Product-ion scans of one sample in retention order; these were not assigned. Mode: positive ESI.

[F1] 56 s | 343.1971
309.1459 / 0.492
281.1424 / 0.134
267.1339 / 0.267
240.1424 / 0.168
239.1376 / 1.000
229.1545 / 0.464
201.1228 / 0.399
195.0755 / 0.164
184.1094 / 0.125
183.1464 / 0.161
183.1132 / 0.439
183.0778 / 0.138
178.0527 / 0.122
175.1195 / 0.140
156.1008 / 0.131
149.0627 / 0.127
138.0920 / 0.289
136.0733 / 0.255
125.0695 / 0.387
112.0885 / 0.118
110.0709 / 0.185
110.0226 / 0.171

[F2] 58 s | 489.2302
457.1575 / 0.435
359.1192 / 0.411
294.1425 / 0.496
246.1422 / 0.411
245.1288 / 0.455
244.1297 / 0.577
244.0922 / 0.901
227.0671 / 0.478
226.0826 / 1.000
216.0975 / 0.820
212.0914 / 0.530
200.1372 / 0.494
199.0714 / 0.820
188.0698 / 0.895
181.0605 / 0.874
173.1300 / 0.421
171.0762 / 0.488
163.0379 / 0.553
155.0806 / 0.433
146.0594 / 0.508
127.0871 / 0.496
120.0817 / 0.472

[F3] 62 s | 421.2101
357.2147 / 0.146
322.1440 / 0.172
258.1473 / 0.303
248.1146 / 0.109
247.1154 / 0.123
240.1344 / 0.116
231.1665 / 0.101
231.1147 / 0.142
229.1591 / 0.106
223.1079 / 0.142
205.0941 / 0.137
201.1238 / 0.128
188.0720 / 0.265
187.0720 / 0.138
183.1141 / 0.271
175.1100 / 0.103
166.0853 / 1.000
163.0345 / 0.094
159.0920 / 0.140
136.0738 / 0.150
120.0805 / 0.358
102.0522 / 0.116

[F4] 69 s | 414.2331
261.1313 / 0.186
244.1263 / 1.000
230.1197 / 0.215
229.1195 / 0.259
227.1028 / 0.240
215.1366 / 0.241
213.0840 / 0.251
205.0958 / 0.217
203.0992 / 0.204
201.1215 / 0.197
188.0736 / 0.230
171.1148 / 0.266
171.0738 / 0.215
169.0611 / 0.184
167.0822 / 0.232
163.0364 / 0.331
157.1328 / 0.338
147.0759 / 0.604
135.0412 / 0.191
132.0636 / 0.194
130.0487 / 0.207
116.0686 / 0.199

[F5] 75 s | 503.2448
410.1593 / 0.248
351.1216 / 0.375
309.1216 / 0.260
256.1636 / 0.252
247.0681 / 0.278
243.1109 / 0.580
235.1089 / 0.272
230.1112 / 0.265
226.0862 / 0.272
209.0537 / 0.460
208.0768 / 0.250
203.1042 / 0.485
201.1187 / 0.315
188.0681 / 1.000
184.1569 / 0.355
181.0603 / 0.305
171.1098 / 0.393
171.0752 / 0.383
153.0649 / 0.262
146.0596 / 0.357
132.0766 / 0.530
115.0493 / 0.268

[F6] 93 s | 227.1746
210.0841 / 0.116
181.1444 / 1.000
181.1161 / 0.106
180.0850 / 0.104
175.0788 / 0.108
159.0903 / 0.106
150.9183 / 0.116
142.0665 / 0.140
140.1045 / 0.094
139.1002 / 0.154
139.0705 / 0.094
126.0854 / 0.118
125.0802 / 0.417
120.0118 / 0.104
117.0793 / 0.098
116.0699 / 0.318
111.0737 / 0.193
110.0718 / 0.252
108.0570 / 0.095
97.0529 / 0.144
92.0542 / 0.097
58.0306 / 0.098

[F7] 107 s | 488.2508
342.1846 / 0.320
341.1834 / 0.636
284.1602 / 0.286
263.0676 / 0.358
247.1264 / 0.293
245.1276 / 0.442
244.1290 / 1.000
243.1186 / 0.246
230.1534 / 0.242
229.1542 / 0.867
217.1324 / 0.701
215.1386 / 0.661
197.1288 / 0.434
183.1082 / 0.234
182.0457 / 0.560
164.0372 / 0.232
148.0596 / 0.573
147.0786 / 0.354
143.1188 / 0.558
136.0362 / 0.280
129.0658 / 0.356
120.0796 / 0.514

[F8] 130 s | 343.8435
274.1607 / 0.106
244.1665 / 0.136
240.1290 / 0.142
217.1346 / 0.107
213.1226 / 0.133
201.1221 / 0.372
200.1372 / 0.235
183.1138 / 0.137
167.1137 / 0.113
163.0384 / 0.158
156.0960 / 0.143
156.0762 / 0.127
155.1139 / 0.197
147.1134 / 0.147
141.1008 / 0.197
130.0883 / 0.177
129.1001 / 0.226
127.0828 / 0.113
120.0822 / 0.216
116.0683 / 0.106
110.0714 / 1.000
93.0432 / 0.120

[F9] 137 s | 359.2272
341.2153 / 0.122
231.1673 / 0.122
226.0871 / 0.108
215.1400 / 0.199
213.1231 / 0.203
211.1328 / 0.164
210.1211 / 0.278
201.1207 / 0.113
200.1368 / 0.289
199.1077 / 0.172
197.1283 / 0.326
196.1435 / 0.114
184.1124 / 0.145
183.1124 / 1.000
182.1278 / 0.656
169.1329 / 0.114
155.1174 / 0.134
138.0899 / 0.212
132.0792 / 0.102
129.0638 / 0.184
120.0849 / 0.102
101.0694 / 0.141

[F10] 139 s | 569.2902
533.2663 / 0.052
392.1868 / 0.058
389.2290 / 0.062
371.2169 / 0.207
354.2106 / 0.050
353.2061 / 0.255
335.1955 / 0.081
324.1988 / 0.170
323.1961 / 1.000
278.1907 / 0.054
277.1911 / 0.085
245.1885 / 0.138
230.1381 / 0.144
212.1242 / 0.061
210.1122 / 0.121
197.1331 / 0.045
196.1322 / 0.266
186.1126 / 0.063
178.1212 / 0.045
168.1017 / 0.052
164.1067 / 0.188
129.1013 / 0.052

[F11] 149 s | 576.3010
573.3149 / 0.099
500.2363 / 0.204
419.7132 / 0.159
391.1727 / 0.098
376.1887 / 0.100
364.1783 / 0.129
363.1765 / 0.383
339.2020 / 0.098
315.1612 / 0.144
314.1693 / 1.000
267.1263 / 0.120
266.1241 / 0.514
259.1334 / 0.124
249.0968 / 0.183
235.1179 / 0.370
229.1537 / 0.159
218.1224 / 0.117
217.1172 / 0.822
195.1122 / 0.139
183.1493 / 0.117
155.0909 / 0.265
110.0709 / 0.260

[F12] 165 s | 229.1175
221.0860 / 0.358
216.0633 / 0.684
215.0552 / 0.611
214.0755 / 0.448
212.0706 / 0.453
203.0908 / 0.352
201.0420 / 0.450
190.0844 / 0.381
189.0764 / 1.000
188.0694 / 0.985
187.0627 / 0.475
174.0556 / 0.456
165.0761 / 0.722
164.0890 / 0.427
160.0750 / 0.505
159.0661 / 0.367
158.0959 / 0.644
143.0713 / 0.395
135.0661 / 0.356
130.0635 / 0.591
129.0543 / 0.370
126.0513 / 0.396

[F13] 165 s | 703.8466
653.3224 / 0.214
620.3035 / 0.219
619.7977 / 0.284
619.2971 / 0.568
618.7920 / 0.970
581.2921 / 0.259
533.7664 / 0.281
441.1606 / 0.184
396.1864 / 0.254
371.1578 / 0.252
339.1652 / 0.264
311.1734 / 0.352
268.1270 / 0.267
263.1171 / 0.179
229.1520 / 0.210
201.1225 / 0.248
189.0860 / 1.000
186.1261 / 0.297
171.0753 / 0.423
163.0380 / 0.191
129.1003 / 0.641
126.0529 / 0.213

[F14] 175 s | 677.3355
677.3314 / 0.230
530.2828 / 0.250
512.2715 / 0.119
502.2857 / 0.206
463.2026 / 0.187
445.1874 / 0.106
432.2131 / 0.106
431.2119 / 0.455
415.1791 / 0.122
413.2008 / 0.233
399.1860 / 0.116
316.1870 / 0.168
316.1524 / 0.224
312.1521 / 0.114
247.1281 / 0.460
217.0811 / 0.517
216.1402 / 0.112
215.1375 / 0.726
215.1021 / 0.163
188.1465 / 0.105
187.1435 / 1.000
148.0591 / 0.158

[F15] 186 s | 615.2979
401.1668 / 0.141
374.1735 / 0.050
373.1703 / 0.070
355.1605 / 0.038
341.1808 / 0.037
314.2085 / 0.055
303.1022 / 0.097
302.0976 / 0.629
284.0865 / 0.046
274.1030 / 0.084
256.0931 / 0.050
217.1433 / 0.036
216.1417 / 0.127
215.1387 / 1.000
201.1224 / 0.053
197.1280 / 0.031
187.0706 / 0.074
183.1469 / 0.032
183.1107 / 0.031
173.0554 / 0.177
145.0597 / 0.063
102.0531 / 0.076

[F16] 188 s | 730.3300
730.3338 / 0.154
516.1913 / 0.409
515.2085 / 0.169
498.1800 / 0.223
488.1986 / 0.227
487.2151 / 0.154
471.2030 / 0.141
470.1869 / 0.224
417.1260 / 0.391
416.1399 / 0.271
401.1656 / 0.172
399.1120 / 0.384
381.1025 / 0.164
371.1196 / 0.218
314.2065 / 0.191
302.0985 / 0.163
288.0835 / 0.184
270.0703 / 0.163
216.1379 / 0.149
215.1387 / 1.000
185.0547 / 0.134
173.0586 / 0.130

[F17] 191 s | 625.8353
624.0329 / 0.222
623.0302 / 1.000
622.0276 / 0.314
573.3101 / 0.109
541.0052 / 0.110
477.9861 / 0.122
420.2234 / 0.081
419.7275 / 0.077
414.2418 / 0.130
413.2380 / 0.417
397.2055 / 0.218
363.1751 / 0.206
316.1881 / 0.158
315.1521 / 0.099
266.1240 / 0.197
259.1330 / 0.080
249.1027 / 0.086
235.1189 / 0.199
219.1332 / 0.080
217.1157 / 0.097
195.1112 / 0.075
155.0911 / 0.110

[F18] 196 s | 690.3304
560.2182 / 0.336
428.2137 / 0.360
331.1573 / 0.305
316.1494 / 0.550
307.1409 / 0.309
294.1449 / 0.283
283.0578 / 0.439
246.1416 / 0.334
245.1115 / 0.357
244.0940 / 0.441
230.1154 / 0.388
228.1352 / 0.428
217.0832 / 1.000
216.0965 / 0.450
213.1246 / 0.423
199.1837 / 0.298
189.0871 / 0.393
187.1075 / 0.531
181.0585 / 0.311
171.0760 / 0.312
163.0370 / 0.588
132.0999 / 0.416

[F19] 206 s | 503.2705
328.1667 / 0.224
283.1060 / 0.141
263.1389 / 0.159
243.1346 / 1.000
241.0819 / 0.188
231.0957 / 0.243
227.1138 / 0.163
217.1319 / 0.159
215.1398 / 0.641
201.1231 / 0.211
200.1391 / 0.212
197.1306 / 0.471
181.0981 / 0.327
173.1263 / 0.232
159.0749 / 0.211
155.1173 / 0.145
145.0980 / 0.181
143.1186 / 0.151
136.0757 / 0.284
132.1008 / 0.216
129.1005 / 0.247
102.0535 / 0.180

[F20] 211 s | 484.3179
484.3160 / 0.033
395.2295 / 0.036
385.2461 / 0.050
339.2405 / 0.030
273.1653 / 0.083
272.1627 / 0.567
270.1831 / 0.049
255.1362 / 0.074
254.1516 / 0.049
226.1563 / 0.046
216.1432 / 0.133
215.1408 / 1.000
213.1606 / 0.130
186.1686 / 0.033
185.1657 / 0.271
181.0989 / 0.028
169.1345 / 0.071
156.0856 / 0.045
155.0828 / 0.613
128.0911 / 0.021
127.0874 / 0.387

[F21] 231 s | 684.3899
681.3278 / 0.128
470.2432 / 0.162
455.2914 / 0.130
357.2238 / 0.125
356.2162 / 0.295
329.1820 / 0.098
326.1378 / 0.103
244.1352 / 0.139
243.1336 / 0.536
233.1641 / 0.124
231.1139 / 0.139
230.1133 / 1.000
229.1542 / 0.163
215.1390 / 0.426
214.1224 / 0.110
213.1262 / 0.163
213.0840 / 0.173
211.1432 / 0.103
183.1502 / 0.152
173.1313 / 0.109
120.0797 / 0.139
110.0712 / 0.101

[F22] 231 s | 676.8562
675.3523 / 0.316
674.3555 / 0.464
527.2821 / 0.384
430.2218 / 0.308
414.1957 / 0.277
312.1575 / 0.243
301.1496 / 0.225
301.1108 / 0.266
284.0898 / 0.286
245.1141 / 1.000
229.1187 / 0.198
227.1042 / 0.278
217.1339 / 0.419
217.0793 / 0.252
215.1405 / 0.223
187.0879 / 0.232
186.0851 / 0.315
158.0942 / 0.277
147.0421 / 0.187
129.1022 / 0.364
120.0817 / 0.296
110.0715 / 0.246

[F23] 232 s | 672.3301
542.2665 / 0.239
527.2846 / 0.346
488.2487 / 0.158
436.6964 / 0.149
430.2283 / 0.221
413.1628 / 0.189
367.2319 / 0.156
342.1825 / 0.289
341.1805 / 1.000
296.1641 / 0.174
285.1012 / 0.198
245.1285 / 0.241
244.1287 / 0.959
235.1182 / 0.170
227.1070 / 0.183
226.1190 / 0.162
221.1024 / 0.197
217.1322 / 0.191
215.1394 / 0.152
195.1108 / 0.156
147.0762 / 0.362
120.0806 / 0.398

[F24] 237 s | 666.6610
441.2516 / 0.118
440.2498 / 0.522
423.2220 / 0.083
397.1638 / 0.099
380.1695 / 0.115
377.2176 / 0.053
363.1732 / 0.050
343.1923 / 0.094
342.1818 / 0.073
341.1810 / 0.198
269.1063 / 0.106
244.1290 / 0.337
230.1552 / 0.112
229.1537 / 1.000
212.1021 / 0.623
201.1224 / 0.110
195.0758 / 0.056
184.1070 / 0.140
183.1483 / 0.113
167.0815 / 0.094
147.0738 / 0.069
120.0806 / 0.059

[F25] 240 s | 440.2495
421.1372 / 0.055
327.2086 / 0.119
326.2057 / 0.644
240.1353 / 0.051
230.1568 / 0.122
229.1540 / 1.000
217.1502 / 0.051
215.1390 / 0.233
211.1421 / 0.142
199.1795 / 0.144
197.1265 / 0.081
195.1143 / 0.051
187.1423 / 0.052
183.1486 / 0.221
175.1156 / 0.052
173.1267 / 0.070
147.1127 / 0.051
136.0740 / 0.077
129.1021 / 0.102
126.0540 / 0.087
120.0807 / 0.222
113.0729 / 0.056

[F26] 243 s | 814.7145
803.3729 / 0.211
802.3685 / 0.248
697.3477 / 0.244
679.3414 / 0.204
677.2986 / 0.273
676.2927 / 0.335
640.3291 / 0.580
535.2495 / 0.484
444.2055 / 0.244
438.1986 / 0.207
396.1886 / 0.234
387.1867 / 0.327
338.1385 / 0.217
325.1485 / 0.266
288.1190 / 0.582
281.1133 / 0.685
268.1298 / 0.627
254.1508 / 0.215
177.1013 / 0.270
159.0743 / 0.281
155.0802 / 0.256
120.0808 / 1.000

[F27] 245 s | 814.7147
697.3507 / 0.188
676.2879 / 0.246
641.3307 / 0.191
640.3297 / 0.461
592.2695 / 0.233
549.2652 / 0.139
535.2485 / 0.364
444.2080 / 0.152
438.1953 / 0.146
422.2065 / 0.158
396.1818 / 0.169
387.1900 / 0.171
325.1520 / 0.152
288.1165 / 0.407
281.1125 / 0.496
268.1280 / 0.461
254.1470 / 0.169
205.0978 / 0.178
177.1031 / 0.158
159.0750 / 0.177
155.0798 / 0.161
120.0801 / 1.000

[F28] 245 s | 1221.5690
1213.5924 / 0.158
964.4630 / 0.447
944.4152 / 0.171
943.4111 / 0.359
846.3637 / 0.216
794.4044 / 0.179
733.3158 / 0.172
710.4030 / 0.184
698.3534 / 0.231
697.3477 / 0.301
679.3409 / 0.271
678.2910 / 0.150
677.2935 / 0.245
676.2934 / 0.746
669.3546 / 0.155
641.3337 / 0.365
640.3270 / 1.000
612.3384 / 0.219
444.2054 / 0.183
387.1880 / 0.434
353.2174 / 0.172
288.1180 / 0.426

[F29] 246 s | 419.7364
367.2330 / 0.101
355.1609 / 0.135
338.1347 / 0.133
337.1503 / 0.205
310.2127 / 0.107
272.1597 / 0.097
258.1081 / 0.349
241.0822 / 0.149
240.0970 / 0.250
230.1135 / 0.281
215.1384 / 0.709
213.0865 / 0.211
212.1021 / 0.239
197.1278 / 0.443
195.0764 / 0.225
188.0699 / 0.091
170.1369 / 0.120
169.1330 / 1.000
167.0815 / 0.220
155.0811 / 0.292
129.0667 / 0.109
127.0860 / 0.194

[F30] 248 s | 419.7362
367.2329 / 0.151
355.1613 / 0.172
338.1313 / 0.134
337.1487 / 0.227
258.1073 / 0.285
241.0818 / 0.169
240.0955 / 0.280
230.1127 / 0.329
227.1013 / 0.101
216.1415 / 0.106
215.1383 / 0.633
213.0869 / 0.164
212.1038 / 0.326
197.1278 / 0.408
195.0763 / 0.219
187.1442 / 0.085
170.1354 / 0.099
169.1329 / 1.000
167.0805 / 0.364
155.0804 / 0.283
129.0640 / 0.082
127.0861 / 0.265

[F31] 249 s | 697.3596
697.3614 / 1.000
695.3262 / 0.020
377.2202 / 0.020
331.1640 / 0.027
316.1514 / 0.020
300.1512 / 0.024
286.1698 / 0.027
273.1328 / 0.020
243.1294 / 0.020
233.1257 / 0.024
230.1555 / 0.020
229.1542 / 0.041
227.1735 / 0.019
221.1442 / 0.022
215.1359 / 0.020
212.1364 / 0.025
201.1209 / 0.045
188.1085 / 0.024
173.1290 / 0.037
141.0701 / 0.021
120.0814 / 0.025
116.0706 / 0.021

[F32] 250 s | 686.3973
686.3938 / 1.000
669.3660 / 0.172
622.0255 / 0.123
573.3138 / 0.116
370.1987 / 0.114
245.1088 / 0.241
235.1045 / 0.107
229.1528 / 0.313
218.1176 / 0.130
215.1466 / 0.109
213.1229 / 0.144
201.1223 / 0.160
197.1061 / 0.128
187.1428 / 0.124
186.1239 / 0.115
183.1457 / 0.112
169.1019 / 0.124
163.0397 / 0.185
159.1107 / 0.114
155.0836 / 0.109
147.1095 / 0.120
136.0765 / 0.111

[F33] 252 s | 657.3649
657.3641 / 1.000
489.2141 / 0.074
431.2003 / 0.049
383.1954 / 0.047
340.1863 / 0.074
318.1469 / 0.052
316.1689 / 0.058
316.1185 / 0.050
311.1250 / 0.064
279.1295 / 0.087
255.1074 / 0.075
245.1279 / 0.053
234.1223 / 0.077
229.1165 / 0.079
227.1022 / 0.054
201.1223 / 0.140
197.1288 / 0.047
171.1091 / 0.046
141.1008 / 0.060
136.0753 / 0.082
129.1009 / 0.092
120.0791 / 0.084

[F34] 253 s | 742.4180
640.8640 / 0.414
575.8433 / 0.335
517.3110 / 0.338
513.2886 / 0.350
512.2883 / 0.341
484.2928 / 0.482
417.1740 / 1.000
365.2216 / 0.344
337.2233 / 0.574
325.1857 / 0.344
320.1216 / 0.350
284.1370 / 0.449
230.1117 / 0.698
229.1177 / 0.618
228.1701 / 0.561
226.1171 / 0.464
217.1261 / 0.412
213.1600 / 0.452
205.1178 / 0.650
201.1229 / 0.504
155.0828 / 0.352
129.1031 / 0.858

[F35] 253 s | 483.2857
426.2713 / 0.083
409.2419 / 0.128
391.2339 / 0.151
316.1885 / 0.078
312.1911 / 0.172
309.2011 / 0.073
308.1978 / 0.239
294.1803 / 0.174
288.1606 / 0.077
284.1237 / 0.083
216.1429 / 0.144
215.1382 / 1.000
211.1431 / 0.455
195.1095 / 0.094
183.1485 / 0.363
167.1191 / 0.073
167.0789 / 0.067
155.0802 / 0.074
131.0665 / 0.066
129.1017 / 0.064
126.0544 / 0.117
98.0596 / 0.076

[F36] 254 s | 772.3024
436.2231 / 0.038
435.2197 / 0.254
434.2172 / 1.000
347.1472 / 0.027
285.1107 / 0.028
207.0659 / 0.044
114.0910 / 0.186

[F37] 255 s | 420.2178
385.1848 / 0.114
375.2007 / 0.071
341.1801 / 0.075
274.1492 / 0.096
240.1336 / 0.197
215.1419 / 0.099
205.0961 / 0.108
189.0734 / 0.138
188.0702 / 1.000
187.1056 / 0.084
185.1278 / 0.068
170.0584 / 0.106
159.0907 / 0.400
146.0589 / 0.313
144.0782 / 0.081
139.0846 / 0.070
136.0756 / 0.192
132.0816 / 0.094
130.0638 / 0.116
129.1019 / 0.432
120.0819 / 0.097
110.0712 / 0.091

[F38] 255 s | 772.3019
436.2219 / 0.065
435.2201 / 0.296
434.2172 / 1.000
347.1500 / 0.022
285.1128 / 0.050
207.0655 / 0.076
115.0952 / 0.025
114.0909 / 0.269

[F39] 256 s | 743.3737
741.3881 / 1.000
531.2176 / 0.070
512.2850 / 0.176
485.2895 / 0.065
484.2911 / 0.164
418.1761 / 0.117
417.1754 / 0.364
365.2167 / 0.094
337.2224 / 0.098
327.2015 / 0.081
320.1245 / 0.142
303.0962 / 0.061
302.1512 / 0.051
284.1375 / 0.135
256.1434 / 0.153
245.1301 / 0.067
230.1128 / 0.240
217.1346 / 0.055
183.1500 / 0.064
159.0913 / 0.063
155.0813 / 0.073
136.0766 / 0.070

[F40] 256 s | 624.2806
622.0293 / 1.000
558.0179 / 0.064
540.0063 / 0.145
477.9883 / 0.052
475.9927 / 0.045
415.9709 / 0.028
393.9713 / 0.054
341.1821 / 0.117
331.9527 / 0.034
315.1508 / 0.033
278.1487 / 0.029
266.1215 / 0.073
247.1271 / 0.028
245.1296 / 0.029
244.1283 / 0.154
235.1179 / 0.027
234.1236 / 0.047
183.1500 / 0.044
155.0900 / 0.029
147.0765 / 0.032
120.0807 / 0.052
110.0713 / 0.032

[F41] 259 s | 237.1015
226.0932 / 0.480
226.0832 / 0.675
225.1121 / 0.503
225.0760 / 1.000
213.0793 / 0.507
212.0806 / 0.722
211.0980 / 0.580
210.0888 / 0.348
197.0777 / 0.387
184.1045 / 0.341
184.0857 / 0.593
184.0503 / 0.305
183.0769 / 0.454
170.0742 / 0.593
164.0800 / 0.609
154.0600 / 0.401
145.0404 / 0.354
140.0474 / 0.288
136.0490 / 0.348
135.0786 / 0.318
133.0744 / 0.275
120.0684 / 0.354

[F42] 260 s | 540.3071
537.3016 / 0.117
409.2432 / 0.144
391.2329 / 0.138
365.2149 / 0.113
312.1890 / 0.113
308.1940 / 0.160
294.1806 / 0.114
230.1122 / 0.156
228.1338 / 0.163
217.1363 / 0.333
216.1407 / 0.270
215.1377 / 0.988
211.1426 / 0.226
201.1416 / 0.138
200.1391 / 1.000
195.1122 / 0.169
183.1473 / 0.217
183.1124 / 0.182
169.1334 / 0.118
155.1172 / 0.325
141.1002 / 0.268
126.0902 / 0.129

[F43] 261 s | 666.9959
485.2339 / 0.162
397.1642 / 0.123
395.2260 / 0.120
380.1684 / 0.208
367.2337 / 0.105
363.1775 / 0.141
342.1823 / 0.161
341.1807 / 1.000
296.1555 / 0.129
269.1054 / 0.255
266.1238 / 0.163
245.1288 / 0.151
244.1290 / 0.769
235.1162 / 0.113
226.1150 / 0.099
195.1139 / 0.110
171.1122 / 0.126
155.0935 / 0.099
147.0748 / 0.222
136.0766 / 0.103
130.0486 / 0.119
120.0796 / 0.108

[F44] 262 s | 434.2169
414.3365 / 0.310
297.1320 / 0.448
274.1327 / 0.347
270.0759 / 0.333
269.1023 / 0.347
255.1092 / 0.339
243.0649 / 0.713
215.0695 / 0.435
195.0651 / 0.331
187.0860 / 0.354
177.1028 / 0.305
169.0720 / 0.510
159.0920 / 0.870
158.0849 / 0.291
143.1197 / 0.389
143.0455 / 0.305
136.0754 / 0.299
132.0812 / 0.356
130.0626 / 0.318
121.0711 / 0.314
120.0797 / 1.000
110.0725 / 0.280

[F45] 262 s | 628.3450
628.3447 / 0.055
540.2435 / 0.061
417.1944 / 0.050
416.1918 / 0.094
399.1683 / 0.070
383.1375 / 0.047
382.1383 / 0.092
365.2181 / 0.065
340.1306 / 0.071
337.2229 / 0.068
327.2007 / 0.082
303.1520 / 0.157
302.1494 / 1.000
228.1333 / 0.051
217.1324 / 0.055
213.1588 / 0.118
205.0966 / 0.133
188.0702 / 0.055
185.1637 / 0.137
184.1061 / 0.046
155.0806 / 0.052
120.0817 / 0.060

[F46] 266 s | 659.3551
493.7984 / 0.100
493.2848 / 0.110
376.2237 / 0.133
333.1414 / 0.097
325.2209 / 0.103
316.1297 / 0.099
315.1305 / 0.096
300.1552 / 0.093
268.1287 / 0.098
246.1084 / 0.225
229.1538 / 1.000
228.0984 / 0.330
226.1541 / 0.286
199.1071 / 0.097
181.0980 / 0.144
175.0709 / 0.183
171.1124 / 0.127
159.0871 / 0.104
157.0604 / 0.188
147.0771 / 0.119
129.1025 / 0.192
102.0574 / 0.130

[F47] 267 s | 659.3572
610.3512 / 0.192
493.2921 / 0.277
377.2160 / 0.115
376.2225 / 0.116
333.1422 / 0.182
246.1072 / 0.257
244.1317 / 0.165
230.1559 / 0.215
229.1535 / 1.000
228.0981 / 0.570
227.1552 / 0.138
226.1560 / 0.310
217.1351 / 0.128
215.1412 / 0.128
201.1214 / 0.160
175.0703 / 0.221
171.1093 / 0.163
157.0610 / 0.245
147.0754 / 0.112
143.1157 / 0.136
129.1017 / 0.118
120.0787 / 0.124

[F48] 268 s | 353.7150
348.1701 / 0.122
347.1803 / 0.284
346.2255 / 0.072
331.1397 / 0.239
330.1574 / 0.075
306.1539 / 0.321
303.1451 / 0.177
279.1463 / 0.075
261.1352 / 0.165
260.1536 / 0.096
251.1483 / 0.250
234.1255 / 0.168
233.1395 / 0.574
229.1530 / 0.232
223.1550 / 0.177
206.1286 / 0.079
200.1393 / 0.115
183.1104 / 0.088
178.1326 / 0.139
155.1167 / 0.121
141.1020 / 0.104
110.0711 / 1.000

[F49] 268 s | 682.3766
457.2649 / 0.074
455.2654 / 0.125
454.2678 / 0.246
427.2553 / 0.062
377.2170 / 0.056
357.2122 / 0.094
330.1980 / 0.060
323.1614 / 0.085
244.1723 / 0.204
244.1299 / 0.071
243.1695 / 1.000
243.1328 / 0.084
229.1541 / 0.225
215.1385 / 0.147
213.1039 / 0.107
212.1027 / 0.309
201.1226 / 0.144
195.0751 / 0.060
184.1076 / 0.097
167.0807 / 0.057
146.1148 / 0.056
110.0703 / 0.055

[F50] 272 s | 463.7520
455.2653 / 0.406
441.2480 / 0.228
427.2709 / 0.147
413.2543 / 0.171
358.2107 / 0.208
342.1799 / 0.494
314.1853 / 0.198
294.1811 / 0.137
246.1221 / 0.161
245.1162 / 1.000
227.1050 / 0.120
218.1360 / 0.177
217.1332 / 0.619
209.0905 / 0.134
197.1270 / 0.278
195.1115 / 0.207
181.0952 / 0.153
169.1324 / 0.410
167.1174 / 0.155
148.0600 / 0.118
126.0539 / 0.218
120.0807 / 0.452

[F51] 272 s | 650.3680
469.2451 / 0.102
468.2457 / 0.140
391.2365 / 0.080
339.2001 / 0.121
328.2216 / 0.080
327.1324 / 0.184
299.1383 / 0.271
292.1632 / 0.129
256.1642 / 0.083
243.1353 / 0.092
231.1175 / 0.105
230.1137 / 1.000
229.1543 / 0.423
227.1193 / 0.083
226.1182 / 0.366
225.1229 / 0.073
213.0880 / 0.122
197.1285 / 0.078
163.0380 / 0.073
136.0745 / 0.245
133.0598 / 0.120
129.1015 / 0.078

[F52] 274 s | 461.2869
455.2628 / 0.429
441.2473 / 0.135
427.2686 / 0.244
343.1848 / 0.186
342.1797 / 0.403
314.1808 / 0.147
294.1808 / 0.162
246.1151 / 0.118
245.1172 / 1.000
227.1016 / 0.112
217.1329 / 0.548
209.0918 / 0.182
199.1096 / 0.104
197.1284 / 0.398
195.1116 / 0.240
181.0968 / 0.160
169.1327 / 0.310
167.1177 / 0.140
130.0616 / 0.112
126.0535 / 0.122
120.0801 / 0.589
110.0719 / 0.113

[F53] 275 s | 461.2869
456.2649 / 0.184
455.2621 / 0.472
441.2472 / 0.364
428.2788 / 0.167
427.2697 / 0.232
358.2113 / 0.379
342.1794 / 0.654
261.1578 / 0.176
246.1180 / 0.357
245.1169 / 1.000
242.1495 / 0.166
223.1572 / 0.176
218.1359 / 0.219
217.1325 / 0.673
209.0897 / 0.257
197.1266 / 0.395
195.1116 / 0.336
169.1330 / 0.441
167.1189 / 0.192
136.0754 / 0.161
126.0532 / 0.166
120.0817 / 0.385

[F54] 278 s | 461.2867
455.2638 / 0.312
437.2361 / 0.177
427.2679 / 0.350
391.1871 / 0.168
375.2402 / 0.185
358.2095 / 0.162
358.1501 / 0.179
355.1634 / 0.161
342.1803 / 0.360
323.1400 / 0.165
245.1151 / 1.000
217.1321 / 0.193
209.1006 / 0.214
199.0477 / 0.176
197.1277 / 0.382
185.1309 / 0.179
181.0972 / 0.161
169.1310 / 0.314
120.0808 / 0.368
119.0499 / 0.159
110.0718 / 0.314
99.0435 / 0.243

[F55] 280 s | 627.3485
627.3511 / 0.588
624.0295 / 0.534
513.2865 / 0.312
512.2829 / 0.722
485.2923 / 0.354
484.2914 / 0.577
480.2794 / 0.310
365.2195 / 0.471
337.2230 / 0.624
302.1532 / 0.354
268.1641 / 0.365
252.1352 / 0.386
245.1288 / 0.312
229.1527 / 0.369
228.1311 / 0.326
217.1337 / 0.488
211.1429 / 0.375
201.1237 / 0.351
187.1406 / 0.351
183.1501 / 0.750
155.0801 / 1.000
120.0800 / 0.759

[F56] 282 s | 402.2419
392.2269 / 0.117
366.1961 / 0.176
365.1926 / 0.856
347.1830 / 0.375
330.1543 / 0.157
321.1997 / 0.111
320.1694 / 0.085
301.2027 / 0.084
286.1640 / 0.098
279.1427 / 0.091
261.1351 / 0.167
260.1485 / 0.113
251.1493 / 0.243
234.1393 / 0.118
233.1388 / 0.494
223.1540 / 0.309
200.1375 / 0.221
183.1486 / 0.082
178.1323 / 0.122
166.0592 / 0.086
116.0700 / 0.549
110.0708 / 1.000

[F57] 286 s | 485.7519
399.1628 / 0.365
327.2013 / 0.370
285.0845 / 0.452
284.1364 / 0.252
263.1337 / 0.274
256.1459 / 0.664
244.0934 / 0.363
229.1173 / 0.424
228.1370 / 0.492
213.1593 / 0.608
188.0704 / 0.264
186.1666 / 0.380
185.1627 / 1.000
183.1110 / 0.703
170.0599 / 0.413
160.0941 / 0.277
159.0915 / 0.882
133.0607 / 0.267
132.0794 / 0.272
130.0650 / 0.593
125.0720 / 0.281
110.0725 / 0.323

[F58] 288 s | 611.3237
611.3273 / 1.000
609.8150 / 0.254
608.8195 / 0.460
608.3161 / 0.295
503.2445 / 0.236
437.2316 / 0.212
436.1855 / 0.241
393.1993 / 0.249
319.1471 / 0.223
299.1388 / 0.212
227.1702 / 0.215
215.1356 / 0.401
199.1824 / 0.217
193.0931 / 0.254
177.1136 / 0.451
173.1236 / 0.304
163.0408 / 0.247
155.0736 / 0.208
133.0846 / 0.672
129.1002 / 0.473
120.0797 / 0.930
111.0487 / 0.249

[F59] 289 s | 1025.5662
1025.5660 / 0.509
829.4349 / 0.140
828.4319 / 0.532
827.4294 / 1.000
783.4645 / 0.054
782.4626 / 0.165
781.4586 / 0.384
682.3922 / 0.052
653.4017 / 0.079
584.3250 / 0.121
583.3231 / 0.385
555.3314 / 0.059
486.2675 / 0.045
472.2905 / 0.049
456.2684 / 0.047
455.2652 / 0.146
373.1720 / 0.061
356.1459 / 0.037
355.1599 / 0.049
342.1799 / 0.111
245.1143 / 0.074
199.1424 / 0.047

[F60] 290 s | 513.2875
486.2714 / 0.060
472.2909 / 0.140
456.2672 / 0.080
455.2640 / 0.322
427.2688 / 0.160
358.2118 / 0.117
343.1842 / 0.106
342.1809 / 0.397
246.1196 / 0.096
245.1152 / 1.000
233.1641 / 0.053
227.1013 / 0.076
217.1327 / 0.299
209.0918 / 0.106
199.1440 / 0.079
195.1120 / 0.163
181.0965 / 0.063
171.1486 / 0.337
167.1166 / 0.083
148.0600 / 0.070
126.0550 / 0.081
120.0806 / 0.302

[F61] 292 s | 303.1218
301.2000 / 0.094
275.1250 / 0.110
257.1101 / 0.096
255.1157 / 0.108
239.0570 / 0.112
225.0452 / 0.093
222.0851 / 0.096
216.1300 / 0.090
211.1070 / 0.156
208.0684 / 0.419
207.0646 / 0.915
202.7835 / 0.098
199.0854 / 0.156
195.0632 / 0.140
187.1476 / 0.090
177.0524 / 0.571
162.0942 / 0.095
161.0784 / 0.105
160.0474 / 0.218
159.0426 / 1.000
124.0895 / 0.110
120.0793 / 0.185

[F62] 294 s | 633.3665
321.1330 / 0.383
303.1224 / 0.717
299.1297 / 0.179
287.1411 / 0.245
263.1403 / 0.202
254.1543 / 0.200
243.1006 / 0.240
230.1636 / 0.181
229.1538 / 0.177
226.1272 / 0.174
213.1611 / 0.240
207.0654 / 1.000
195.1206 / 0.191
187.1443 / 0.198
177.1115 / 0.357
157.0881 / 0.396
153.0874 / 0.168
151.0961 / 0.187
142.1207 / 0.215
136.0773 / 0.196
133.0858 / 0.638
111.0441 / 0.172

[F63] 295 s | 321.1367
285.1130 / 0.025
275.1291 / 0.024
208.0695 / 0.151
207.0677 / 1.000
195.0657 / 0.071
179.0706 / 0.025
178.0587 / 0.020
177.0559 / 0.243
160.0480 / 0.051
159.0456 / 0.535
103.0547 / 0.031

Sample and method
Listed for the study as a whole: Homo sapiens, Rattus norvegicus
MS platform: maXis
Preparation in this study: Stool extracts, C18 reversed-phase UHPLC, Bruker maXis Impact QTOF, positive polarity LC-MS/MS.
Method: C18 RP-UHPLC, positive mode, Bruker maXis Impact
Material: stool
Data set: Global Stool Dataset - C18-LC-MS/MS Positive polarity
